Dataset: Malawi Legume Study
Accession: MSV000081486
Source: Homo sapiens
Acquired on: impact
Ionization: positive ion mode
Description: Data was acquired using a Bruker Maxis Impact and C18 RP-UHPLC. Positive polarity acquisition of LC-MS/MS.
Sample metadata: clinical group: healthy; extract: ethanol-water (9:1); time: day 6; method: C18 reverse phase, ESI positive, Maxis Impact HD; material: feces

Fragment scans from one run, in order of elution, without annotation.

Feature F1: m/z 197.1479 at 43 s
-----
95.0596 ; intensité 100
112.0873 ; intensité 89
197.1485 ; intensité 51
178.1343 ; intensité 26
174.9836 ; intensité 19
179.1159 ; intensité 12
96.0657 ; intensité 11
105.0338 ; intensité 10
86.0591 ; intensité 10
136.9401 ; intensité 9
176.0055 ; intensité 9
85.0685 ; intensité 9
157.0587 ; intensité 8
154.1269 ; intensité 8
179.9981 ; intensité 8
84.9609 ; intensité 7
111.0534 ; intensité 7
122.0855 ; intensité 7
161.1268 ; intensité 7
125.0002 ; intensité 6
122.0588 ; intensité 6
193.0961 ; intensité 5
-----

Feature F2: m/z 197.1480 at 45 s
-----
95.0601 ; intensité 100
112.0857 ; intensité 63
197.1494 ; intensité 43
178.1320 ; intensité 16
195.0215 ; intensité 8
176.0584 ; intensité 7
146.9952 ; intensité 5
97.9905 ; intensité 5
100.9258 ; intensité 5
82.0661 ; intensité 4
83.0596 ; intensité 4
174.9617 ; intensité 4
171.1194 ; intensité 4
113.0722 ; intensité 4
154.9397 ; intensité 4
135.0903 ; intensité 3
150.0515 ; intensité 3
151.0495 ; intensité 3
179.1072 ; intensité 3
155.9652 ; intensité 3
156.9616 ; intensité 3
179.0204 ; intensité 3
96.0643 ; intensité 3
126.0760 ; intensité 3
-----

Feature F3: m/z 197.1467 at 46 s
-----
112.0875 ; intensité 100
95.0605 ; intensité 96
197.1484 ; intensité 70
178.1373 ; intensité 27
113.0892 ; intensité 19
179.1339 ; intensité 12
96.0627 ; intensité 11
97.0099 ; intensité 9
178.1159 ; intensité 7
176.1089 ; intensité 6
144.9624 ; intensité 6
173.0960 ; intensité 6
184.1101 ; intensité 6
127.0342 ; intensité 6
114.9513 ; intensité 5
126.9546 ; intensité 5
138.8972 ; intensité 5
170.0456 ; intensité 4
-----

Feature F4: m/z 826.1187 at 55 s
-----
622.0302 ; intensité 100
205.0988 ; intensité 24
188.0718 ; intensité 17
623.0351 ; intensité 10
644.0113 ; intensité 8
146.0587 ; intensité 8
203.0508 ; intensité 7
540.0071 ; intensité 5
393.9734 ; intensité 5
624.0466 ; intensité 5
558.0177 ; intensité 5
289.9129 ; intensité 4
304.9352 ; intensité 4
415.9727 ; intensité 4
461.4391 ; intensité 4
685.5886 ; intensité 4
662.8210 ; intensité 3
349.9673 ; intensité 3
643.9398 ; intensité 3
767.8364 ; intensité 3
475.3946 ; intensité 3
603.1575 ; intensité 3
361.9879 ; intensité 3
622.2252 ; intensité 3
152.0732 ; intensité 3
117.0627 ; intensité 3
125.0337 ; intensité 3
488.1152 ; intensité 3
189.0738 ; intensité 3
392.0160 ; intensité 3
586.2963 ; intensité 3
204.0525 ; intensité 3
288.9373 ; intensité 3
352.9925 ; intensité 3
477.9588 ; intensité 3
511.1140 ; intensité 3
-----

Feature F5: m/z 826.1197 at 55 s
-----
622.0275 ; intensité 100
205.0978 ; intensité 25
188.0716 ; intensité 22
623.0327 ; intensité 18
206.0978 ; intensité 8
540.0068 ; intensité 6
146.0605 ; intensité 6
643.9988 ; intensité 6
203.0525 ; intensité 5
552.5045 ; intensité 4
813.2707 ; intensité 4
475.9876 ; intensité 4
629.1374 ; intensité 4
477.9873 ; intensité 3
526.9249 ; intensité 3
553.5616 ; intensité 3
540.9955 ; intensité 3
210.0663 ; intensité 3
432.2900 ; intensité 3
621.9008 ; intensité 3
623.9960 ; intensité 3
664.1373 ; intensité 3
247.9285 ; intensité 3
189.0780 ; intensité 3
170.0599 ; intensité 3
410.9837 ; intensité 3
467.0249 ; intensité 3
488.9414 ; intensité 3
578.6576 ; intensité 3
665.0141 ; intensité 2
426.3963 ; intensité 2
811.1371 ; intensité 2
252.0764 ; intensité 2
332.9367 ; intensité 2
437.9178 ; intensité 2
610.1318 ; intensité 2
-----

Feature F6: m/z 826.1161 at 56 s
-----
622.0306 ; intensité 100
188.0683 ; intensité 23
623.0376 ; intensité 19
205.0968 ; intensité 17
203.0506 ; intensité 7
558.0082 ; intensité 7
413.9755 ; intensité 6
477.9920 ; intensité 5
540.0048 ; intensité 5
644.0107 ; intensité 4
624.0292 ; intensité 4
189.0725 ; intensité 4
455.9850 ; intensité 3
670.6619 ; intensité 3
205.0293 ; intensité 3
621.9443 ; intensité 3
685.0054 ; intensité 3
484.0179 ; intensité 3
185.1296 ; intensité 3
206.1009 ; intensité 3
433.9986 ; intensité 3
766.6347 ; intensité 3
145.8599 ; intensité 2
203.2342 ; intensité 2
274.9752 ; intensité 2
602.3210 ; intensité 2
812.0927 ; intensité 2
269.9420 ; intensité 2
331.9050 ; intensité 2
475.9531 ; intensité 2
475.9757 ; intensité 2
507.0629 ; intensité 2
541.9720 ; intensité 2
656.8266 ; intensité 2
206.0115 ; intensité 2
287.1060 ; intensité 2
-----

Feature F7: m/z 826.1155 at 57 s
-----
622.0284 ; intensité 100
623.0303 ; intensité 22
188.0707 ; intensité 22
205.0985 ; intensité 17
203.0521 ; intensité 10
146.0638 ; intensité 8
540.0050 ; intensité 8
621.9633 ; intensité 7
644.0068 ; intensité 7
477.9887 ; intensité 5
206.1045 ; intensité 5
413.9766 ; intensité 4
291.9249 ; intensité 3
189.0735 ; intensité 3
351.9467 ; intensité 3
393.9125 ; intensité 2
353.9344 ; intensité 2
393.9718 ; intensité 2
558.0223 ; intensité 2
651.7822 ; intensité 2
227.9271 ; intensité 2
469.3957 ; intensité 2
516.0393 ; intensité 2
624.0549 ; intensité 2
-----

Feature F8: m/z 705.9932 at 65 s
-----
644.0141 ; intensité 100
645.0191 ; intensité 21
602.0230 ; intensité 19
582.0155 ; intensité 13
665.3898 ; intensité 10
337.0509 ; intensité 10
316.0283 ; intensité 10
620.5506 ; intensité 10
271.9573 ; intensité 9
175.0389 ; intensité 9
167.0253 ; intensité 9
578.5377 ; intensité 8
192.9792 ; intensité 8
236.9480 ; intensité 8
388.7791 ; intensité 8
545.3319 ; intensité 7
603.5405 ; intensité 7
645.2589 ; intensité 7
294.9750 ; intensité 7
311.9449 ; intensité 7
644.9659 ; intensité 7
249.0690 ; intensité 7
351.9456 ; intensité 7
385.8958 ; intensité 7
529.8370 ; intensité 7
338.1093 ; intensité 6
439.3323 ; intensité 6
138.0598 ; intensité 6
226.9847 ; intensité 6
610.8111 ; intensité 6
518.0699 ; intensité 6
520.9575 ; intensité 6
536.8199 ; intensité 6
592.0568 ; intensité 6
645.9630 ; intensité 6
394.3840 ; intensité 5
-----

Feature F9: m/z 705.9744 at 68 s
-----
644.0100 ; intensité 100
705.9808 ; intensité 39
645.0142 ; intensité 19
643.9391 ; intensité 14
622.0394 ; intensité 13
460.4877 ; intensité 12
89.1097 ; intensité 11
265.9778 ; intensité 11
520.4097 ; intensité 11
651.7167 ; intensité 10
435.9852 ; intensité 10
249.1424 ; intensité 10
460.9139 ; intensité 9
465.0832 ; intensité 9
522.5361 ; intensité 9
532.8301 ; intensité 9
590.5444 ; intensité 9
379.0872 ; intensité 8
417.9788 ; intensité 8
424.9861 ; intensité 8
329.1051 ; intensité 8
360.1681 ; intensité 8
396.1985 ; intensité 8
580.9211 ; intensité 8
617.9737 ; intensité 8
247.9314 ; intensité 8
505.3373 ; intensité 8
251.0298 ; intensité 7
687.7458 ; intensité 7
593.9743 ; intensité 7
328.9213 ; intensité 7
349.1412 ; intensité 7
558.5109 ; intensité 7
624.0368 ; intensité 7
297.9424 ; intensité 6
476.9778 ; intensité 6
-----

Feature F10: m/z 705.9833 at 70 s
-----
644.0162 ; intensité 100
645.0111 ; intensité 11
394.0189 ; intensité 11
542.0172 ; intensité 8
602.0179 ; intensité 8
641.5148 ; intensité 8
413.1845 ; intensité 7
622.0168 ; intensité 7
504.7081 ; intensité 6
649.4518 ; intensité 6
502.0139 ; intensité 6
397.6557 ; intensité 6
408.9982 ; intensité 6
673.5839 ; intensité 6
232.9869 ; intensité 5
320.8460 ; intensité 5
331.1969 ; intensité 5
383.9451 ; intensité 5
562.7781 ; intensité 5
588.5251 ; intensité 5
246.9083 ; intensité 5
318.9218 ; intensité 5
338.9259 ; intensité 5
371.9500 ; intensité 5
422.4318 ; intensité 5
583.0221 ; intensité 5
408.7689 ; intensité 5
643.7753 ; intensité 5
309.9486 ; intensité 5
341.8427 ; intensité 5
290.8754 ; intensité 4
600.0297 ; intensité 4
539.9487 ; intensité 4
394.9130 ; intensité 4
570.0158 ; intensité 4
675.3080 ; intensité 4
-----

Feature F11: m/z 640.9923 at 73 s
-----
394.9334 ; intensité 100
364.1745 ; intensité 95
584.1571 ; intensité 92
297.9806 ; intensité 90
524.4611 ; intensité 90
602.0355 ; intensité 90
393.9611 ; intensité 85
396.1229 ; intensité 85
477.3053 ; intensité 85
557.9734 ; intensité 82
396.9842 ; intensité 74
567.1293 ; intensité 74
167.0306 ; intensité 69
622.0211 ; intensité 69
264.9221 ; intensité 67
271.2672 ; intensité 67
592.5065 ; intensité 64
376.3159 ; intensité 62
562.4563 ; intensité 62
181.0881 ; intensité 59
310.9583 ; intensité 56
447.0967 ; intensité 56
175.9486 ; intensité 54
322.1509 ; intensité 54
333.8731 ; intensité 54
502.0006 ; intensité 54
298.9763 ; intensité 49
447.8943 ; intensité 49
523.5215 ; intensité 49
617.9405 ; intensité 49
447.4033 ; intensité 44
639.4587 ; intensité 44
284.9935 ; intensité 41
330.9402 ; intensité 41
415.9730 ; intensité 41
459.9358 ; intensité 41
-----

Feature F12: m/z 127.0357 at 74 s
-----
127.0385 ; intensité 100
84.9595 ; intensité 21
120.9827 ; intensité 15
110.0581 ; intensité 9
109.0286 ; intensité 8
102.9705 ; intensité 7
117.9779 ; intensité 5
104.9623 ; intensité 5
-----

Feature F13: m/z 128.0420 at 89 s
-----
128.0435 ; intensité 100
91.0546 ; intensité 50
-----

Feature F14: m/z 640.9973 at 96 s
-----
602.0246 ; intensité 100
548.9890 ; intensité 34
602.0829 ; intensité 31
619.4642 ; intensité 30
270.9861 ; intensité 28
282.0822 ; intensité 28
484.8291 ; intensité 28
531.4432 ; intensité 28
626.1163 ; intensité 28
529.2363 ; intensité 26
420.4175 ; intensité 24
572.9547 ; intensité 24
292.9517 ; intensité 23
529.9903 ; intensité 23
401.1837 ; intensité 22
443.9334 ; intensité 22
489.5676 ; intensité 22
506.8810 ; intensité 22
633.6787 ; intensité 22
143.0835 ; intensité 21
274.9310 ; intensité 21
175.1221 ; intensité 21
314.8863 ; intensité 21
509.0197 ; intensité 21
517.3821 ; intensité 21
176.9377 ; intensité 20
363.2394 ; intensité 20
412.8220 ; intensité 20
496.9924 ; intensité 20
602.2304 ; intensité 20
210.8956 ; intensité 19
503.9963 ; intensité 19
539.9729 ; intensité 18
544.7656 ; intensité 18
618.9808 ; intensité 18
407.9611 ; intensité 17
-----

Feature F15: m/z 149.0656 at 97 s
-----
130.0098 ; intensité 100
105.0352 ; intensité 79
131.9978 ; intensité 67
122.0190 ; intensité 47
127.0339 ; intensité 45
138.0248 ; intensité 37
96.9811 ; intensité 36
88.0133 ; intensité 32
124.0226 ; intensité 32
120.9822 ; intensité 27
105.9627 ; intensité 26
130.0473 ; intensité 26
84.0414 ; intensité 23
122.0475 ; intensité 22
-----

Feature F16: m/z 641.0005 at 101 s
-----
641.0101 ; intensité 100
602.0284 ; intensité 32
344.0652 ; intensité 22
537.2235 ; intensité 17
334.0748 ; intensité 16
263.9575 ; intensité 15
312.2327 ; intensité 15
557.9753 ; intensité 14
582.0515 ; intensité 14
430.4438 ; intensité 14
521.9955 ; intensité 13
206.0954 ; intensité 12
519.9886 ; intensité 12
587.6559 ; intensité 12
205.0470 ; intensité 12
357.9926 ; intensité 12
513.9262 ; intensité 12
232.9403 ; intensité 11
330.1673 ; intensité 11
558.0767 ; intensité 11
438.1814 ; intensité 11
318.8785 ; intensité 10
393.9608 ; intensité 10
563.6586 ; intensité 10
638.0671 ; intensité 10
638.8340 ; intensité 10
126.0120 ; intensité 10
425.2347 ; intensité 10
440.1246 ; intensité 10
459.9933 ; intensité 10
447.0340 ; intensité 10
564.1216 ; intensité 10
486.1642 ; intensité 9
499.9905 ; intensité 9
532.2086 ; intensité 9
585.9854 ; intensité 9
-----

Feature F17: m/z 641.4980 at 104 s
-----
602.0328 ; intensité 100
198.1308 ; intensité 89
438.7065 ; intensité 84
384.3497 ; intensité 80
300.1197 ; intensité 69
476.8607 ; intensité 67
217.1023 ; intensité 64
248.9672 ; intensité 62
468.0852 ; intensité 60
494.0987 ; intensité 58
562.0244 ; intensité 58
427.9747 ; intensité 56
356.1654 ; intensité 53
373.4459 ; intensité 53
432.9826 ; intensité 53
582.0060 ; intensité 53
258.0986 ; intensité 51
391.9830 ; intensité 51
265.9465 ; intensité 49
390.9804 ; intensité 49
392.8988 ; intensité 49
424.7870 ; intensité 49
438.2369 ; intensité 49
500.0555 ; intensité 49
521.3987 ; intensité 49
570.9608 ; intensité 47
350.9499 ; intensité 44
559.9468 ; intensité 44
575.5567 ; intensité 44
135.0116 ; intensité 42
224.1073 ; intensité 42
293.0653 ; intensité 42
337.9564 ; intensité 42
563.0261 ; intensité 42
615.9648 ; intensité 42
309.1338 ; intensité 40
-----

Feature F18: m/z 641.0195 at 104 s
-----
641.0101 ; intensité 100
602.0207 ; intensité 44
390.3595 ; intensité 35
243.0639 ; intensité 23
328.8630 ; intensité 23
448.8333 ; intensité 21
274.9343 ; intensité 20
417.1216 ; intensité 20
501.9199 ; intensité 20
266.9358 ; intensité 19
369.3471 ; intensité 19
546.9039 ; intensité 19
548.7526 ; intensité 19
319.1989 ; intensité 18
363.2543 ; intensité 18
596.8951 ; intensité 18
230.9241 ; intensité 17
260.1017 ; intensité 17
301.1417 ; intensité 17
354.0032 ; intensité 17
567.9306 ; intensité 17
637.8610 ; intensité 17
327.6578 ; intensité 16
392.9644 ; intensité 16
280.9430 ; intensité 16
623.0307 ; intensité 16
86.0608 ; intensité 15
152.9844 ; intensité 15
421.1189 ; intensité 15
455.9860 ; intensité 15
318.9767 ; intensité 14
617.1393 ; intensité 14
412.7549 ; intensité 13
325.1292 ; intensité 13
518.9893 ; intensité 13
144.0676 ; intensité 12
-----

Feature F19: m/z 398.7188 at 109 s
-----
398.7191 ; intensité 100
363.2006 ; intensité 87
363.7006 ; intensité 23
185.0917 ; intensité 17
171.0758 ; intensité 16
327.2091 ; intensité 14
312.1637 ; intensité 14
175.1204 ; intensité 13
284.1636 ; intensité 12
86.0576 ; intensité 11
271.9647 ; intensité 11
364.2020 ; intensité 11
335.0079 ; intensité 10
351.1588 ; intensité 10
355.1939 ; intensité 10
195.9189 ; intensité 10
250.0507 ; intensité 10
183.0155 ; intensité 10
285.1602 ; intensité 10
197.0158 ; intensité 9
354.1890 ; intensité 9
319.9872 ; intensité 9
332.6735 ; intensité 9
180.9228 ; intensité 9
84.0716 ; intensité 8
199.0904 ; intensité 8
225.0286 ; intensité 8
251.1179 ; intensité 8
356.9585 ; intensité 8
332.9805 ; intensité 8
337.0804 ; intensité 8
300.1009 ; intensité 8
357.0017 ; intensité 8
167.0239 ; intensité 7
-----

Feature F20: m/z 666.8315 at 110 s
-----
622.0314 ; intensité 100
666.8242 ; intensité 15
265.9451 ; intensité 12
380.9210 ; intensité 10
336.9549 ; intensité 9
517.7794 ; intensité 9
361.1109 ; intensité 8
246.9152 ; intensité 8
436.4201 ; intensité 8
433.2312 ; intensité 7
622.7921 ; intensité 7
628.1232 ; intensité 7
204.9769 ; intensité 6
225.0090 ; intensité 6
646.8319 ; intensité 6
292.0971 ; intensité 6
454.9637 ; intensité 6
511.9713 ; intensité 6
512.9202 ; intensité 6
539.9927 ; intensité 6
578.1229 ; intensité 6
257.0826 ; intensité 6
377.0030 ; intensité 6
562.2100 ; intensité 6
605.0859 ; intensité 6
275.0480 ; intensité 5
311.9436 ; intensité 5
426.9676 ; intensité 5
533.2672 ; intensité 5
541.0048 ; intensité 5
415.9735 ; intensité 5
457.9902 ; intensité 5
535.4868 ; intensité 5
231.9057 ; intensité 5
354.9090 ; intensité 5
646.3130 ; intensité 5
-----

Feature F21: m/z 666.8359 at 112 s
-----
622.0295 ; intensité 100
666.8322 ; intensité 86
155.0789 ; intensité 12
623.0309 ; intensité 11
226.1148 ; intensité 9
565.2697 ; intensité 9
574.8920 ; intensité 9
590.1379 ; intensité 9
415.9691 ; intensité 8
457.9896 ; intensité 8
641.0096 ; intensité 8
398.2311 ; intensité 8
415.2574 ; intensité 8
568.1922 ; intensité 8
168.0712 ; intensité 7
406.4283 ; intensité 7
341.1922 ; intensité 7
509.2563 ; intensité 7
558.1506 ; intensité 7
148.9647 ; intensité 6
467.1883 ; intensité 6
224.0992 ; intensité 6
525.2311 ; intensité 6
529.8633 ; intensité 6
616.2121 ; intensité 6
621.8632 ; intensité 6
101.0685 ; intensité 6
171.2094 ; intensité 6
214.0790 ; intensité 6
494.2129 ; intensité 6
139.0826 ; intensité 6
236.1068 ; intensité 6
316.1500 ; intensité 6
545.5037 ; intensité 6
558.0220 ; intensité 6
664.2877 ; intensité 6
-----

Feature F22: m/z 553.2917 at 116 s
-----
553.2936 ; intensité 100
475.2516 ; intensité 25
382.7102 ; intensité 23
342.1790 ; intensité 15
455.5479 ; intensité 14
458.9423 ; intensité 13
353.0048 ; intensité 13
504.9249 ; intensité 13
157.0957 ; intensité 12
327.0782 ; intensité 12
475.7391 ; intensité 11
509.2316 ; intensité 11
299.0604 ; intensité 11
285.1652 ; intensité 10
334.1756 ; intensité 10
390.0608 ; intensité 10
513.2925 ; intensité 10
145.0508 ; intensité 10
400.0981 ; intensité 10
480.2288 ; intensité 9
169.1010 ; intensité 9
101.0605 ; intensité 9
244.0129 ; intensité 9
265.1290 ; intensité 9
466.7293 ; intensité 9
507.2008 ; intensité 9
334.1399 ; intensité 8
413.4259 ; intensité 8
504.5832 ; intensité 8
255.0065 ; intensité 8
256.1317 ; intensité 8
397.2147 ; intensité 8
124.0389 ; intensité 8
188.1011 ; intensité 8
302.1016 ; intensité 8
396.1798 ; intensité 7
-----

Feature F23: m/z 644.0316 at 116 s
-----
641.0051 ; intensité 100
602.0119 ; intensité 36
553.8541 ; intensité 30
287.0385 ; intensité 27
478.2412 ; intensité 24
333.0106 ; intensité 23
353.1952 ; intensité 23
390.1250 ; intensité 23
586.1843 ; intensité 23
604.8582 ; intensité 22
641.5335 ; intensité 22
566.7666 ; intensité 21
572.3598 ; intensité 21
270.9311 ; intensité 21
553.0554 ; intensité 21
455.9750 ; intensité 20
359.1417 ; intensité 19
477.9488 ; intensité 19
623.2431 ; intensité 19
617.9845 ; intensité 19
641.3319 ; intensité 19
322.0702 ; intensité 17
639.9727 ; intensité 17
169.0972 ; intensité 16
536.2504 ; intensité 16
551.4251 ; intensité 16
138.0585 ; intensité 15
145.0499 ; intensité 15
601.9442 ; intensité 15
641.4944 ; intensité 15
281.0831 ; intensité 15
531.9117 ; intensité 15
537.7238 ; intensité 15
546.0379 ; intensité 15
639.7069 ; intensité 15
220.0589 ; intensité 14
-----

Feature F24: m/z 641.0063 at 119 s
-----
641.0023 ; intensité 100
602.0266 ; intensité 39
493.9301 ; intensité 29
603.0158 ; intensité 27
358.9608 ; intensité 26
547.9412 ; intensité 26
374.1191 ; intensité 24
459.9809 ; intensité 23
519.9777 ; intensité 23
563.1295 ; intensité 23
433.0064 ; intensité 22
467.2122 ; intensité 21
619.0515 ; intensité 21
414.9120 ; intensité 20
533.0106 ; intensité 20
537.2550 ; intensité 20
269.9698 ; intensité 20
541.9973 ; intensité 20
170.9875 ; intensité 19
356.0099 ; intensité 19
540.0274 ; intensité 19
192.9667 ; intensité 18
261.9792 ; intensité 18
313.1105 ; intensité 18
457.9241 ; intensité 18
472.9023 ; intensité 18
623.0319 ; intensité 18
187.1114 ; intensité 17
214.1262 ; intensité 17
376.9308 ; intensité 17
378.8089 ; intensité 17
443.8668 ; intensité 17
479.1438 ; intensité 17
622.2591 ; intensité 17
167.9671 ; intensité 16
176.1012 ; intensité 16
-----

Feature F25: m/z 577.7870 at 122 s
-----
484.7369 ; intensité 100
485.2334 ; intensité 30
485.7375 ; intensité 20
171.0732 ; intensité 11
311.1727 ; intensité 11
416.0457 ; intensité 11
556.1697 ; intensité 10
151.0561 ; intensité 10
486.1727 ; intensité 10
349.0591 ; intensité 9
328.9571 ; intensité 9
261.0849 ; intensité 9
426.0556 ; intensité 9
516.5751 ; intensité 8
526.9462 ; intensité 8
538.5798 ; intensité 8
552.8831 ; intensité 8
270.1479 ; intensité 8
405.1873 ; intensité 8
445.0770 ; intensité 8
285.1553 ; intensité 7
393.6598 ; intensité 7
432.4995 ; intensité 7
448.8393 ; intensité 7
484.8202 ; intensité 7
532.4689 ; intensité 7
407.6970 ; intensité 7
476.6506 ; intensité 7
242.1143 ; intensité 7
365.1259 ; intensité 7
409.0408 ; intensité 7
200.1231 ; intensité 7
227.0886 ; intensité 7
454.7704 ; intensité 7
485.7030 ; intensité 7
127.0853 ; intensité 6
-----

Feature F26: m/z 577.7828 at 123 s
-----
484.7355 ; intensité 100
485.2355 ; intensité 55
577.7803 ; intensité 37
485.7423 ; intensité 16
159.1102 ; intensité 16
468.0753 ; intensité 15
486.2468 ; intensité 13
408.2035 ; intensité 11
512.2653 ; intensité 10
400.1674 ; intensité 10
322.9331 ; intensité 9
484.6672 ; intensité 9
143.0845 ; intensité 8
423.4823 ; intensité 8
139.0837 ; intensité 7
190.0966 ; intensité 7
359.1668 ; intensité 7
496.2535 ; intensité 7
315.0945 ; intensité 7
462.6743 ; intensité 7
575.2368 ; intensité 7
153.1016 ; intensité 7
158.0917 ; intensité 6
485.3895 ; intensité 6
420.7280 ; intensité 6
571.2708 ; intensité 6
296.1325 ; intensité 6
386.8952 ; intensité 6
472.2516 ; intensité 6
373.9652 ; intensité 6
405.0172 ; intensité 6
428.1494 ; intensité 6
487.6642 ; intensité 6
535.0765 ; intensité 6
540.2087 ; intensité 6
354.2162 ; intensité 5
-----

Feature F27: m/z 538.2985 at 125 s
-----
538.3016 ; intensité 100
155.0840 ; intensité 26
226.1204 ; intensité 25
429.2461 ; intensité 20
141.1022 ; intensité 16
446.7921 ; intensité 16
464.7158 ; intensité 14
372.2220 ; intensité 13
216.1422 ; intensité 13
297.1481 ; intensité 13
284.6957 ; intensité 13
536.2795 ; intensité 12
493.0573 ; intensité 12
283.1537 ; intensité 12
101.1087 ; intensité 11
390.2233 ; intensité 11
462.1541 ; intensité 11
457.2815 ; intensité 11
297.0746 ; intensité 10
352.1985 ; intensité 10
384.8021 ; intensité 10
459.8285 ; intensité 9
264.1218 ; intensité 9
420.9927 ; intensité 9
129.1043 ; intensité 9
394.4840 ; intensité 9
498.4937 ; intensité 9
528.2950 ; intensité 9
528.7044 ; intensité 9
329.9758 ; intensité 8
430.2448 ; intensité 8
468.0877 ; intensité 8
488.5884 ; intensité 8
535.2496 ; intensité 8
180.1106 ; intensité 8
298.1617 ; intensité 8
-----

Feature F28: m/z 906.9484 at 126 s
-----
906.9432 ; intensité 100
828.9011 ; intensité 28
829.9028 ; intensité 12
385.3867 ; intensité 10
543.9443 ; intensité 10
829.4172 ; intensité 10
857.4171 ; intensité 10
583.4697 ; intensité 9
737.3383 ; intensité 9
453.2972 ; intensité 9
459.6842 ; intensité 8
466.1233 ; intensité 8
724.1841 ; intensité 8
339.1640 ; intensité 7
434.3537 ; intensité 7
557.1970 ; intensité 7
632.6476 ; intensité 7
857.9019 ; intensité 7
303.7449 ; intensité 7
459.9430 ; intensité 7
481.1948 ; intensité 7
718.4780 ; intensité 7
257.1501 ; intensité 7
299.1339 ; intensité 7
492.1481 ; intensité 7
639.3558 ; intensité 7
204.0874 ; intensité 6
540.2211 ; intensité 6
549.2455 ; intensité 6
583.1268 ; intensité 6
661.0285 ; intensité 6
661.5148 ; intensité 6
751.3322 ; intensité 6
325.1287 ; intensité 6
452.2190 ; intensité 6
473.0278 ; intensité 6
-----

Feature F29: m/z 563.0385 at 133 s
-----
293.0146 ; intensité 100
294.0184 ; intensité 18
295.0101 ; intensité 12
311.0249 ; intensité 11
363.0176 ; intensité 5
271.0349 ; intensité 5
354.3905 ; intensité 4
291.0875 ; intensité 3
293.1129 ; intensité 3
243.9443 ; intensité 3
293.0551 ; intensité 3
514.0151 ; intensité 3
143.1183 ; intensité 3
237.1244 ; intensité 2
257.1580 ; intensité 2
249.1456 ; intensité 2
296.0177 ; intensité 2
470.1736 ; intensité 2
537.2470 ; intensité 2
187.1063 ; intensité 2
296.0702 ; intensité 2
380.0966 ; intensité 2
465.0403 ; intensité 2
539.0261 ; intensité 2
550.8614 ; intensité 2
-----

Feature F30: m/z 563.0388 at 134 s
-----
293.0132 ; intensité 100
294.0128 ; intensité 14
295.0109 ; intensité 11
292.9585 ; intensité 7
156.0126 ; intensité 5
311.0244 ; intensité 5
188.1138 ; intensité 3
140.0702 ; intensité 3
293.0868 ; intensité 3
347.1051 ; intensité 3
171.0813 ; intensité 3
500.5480 ; intensité 3
120.0815 ; intensité 2
403.2183 ; intensité 2
432.7193 ; intensité 2
561.4703 ; intensité 2
252.0939 ; intensité 2
418.9654 ; intensité 2
470.9763 ; intensité 2
510.4722 ; intensité 2
539.9374 ; intensité 2
199.9583 ; intensité 2
250.0126 ; intensité 2
327.0684 ; intensité 2
435.2115 ; intensité 2
463.1041 ; intensité 2
520.7727 ; intensité 2
-----
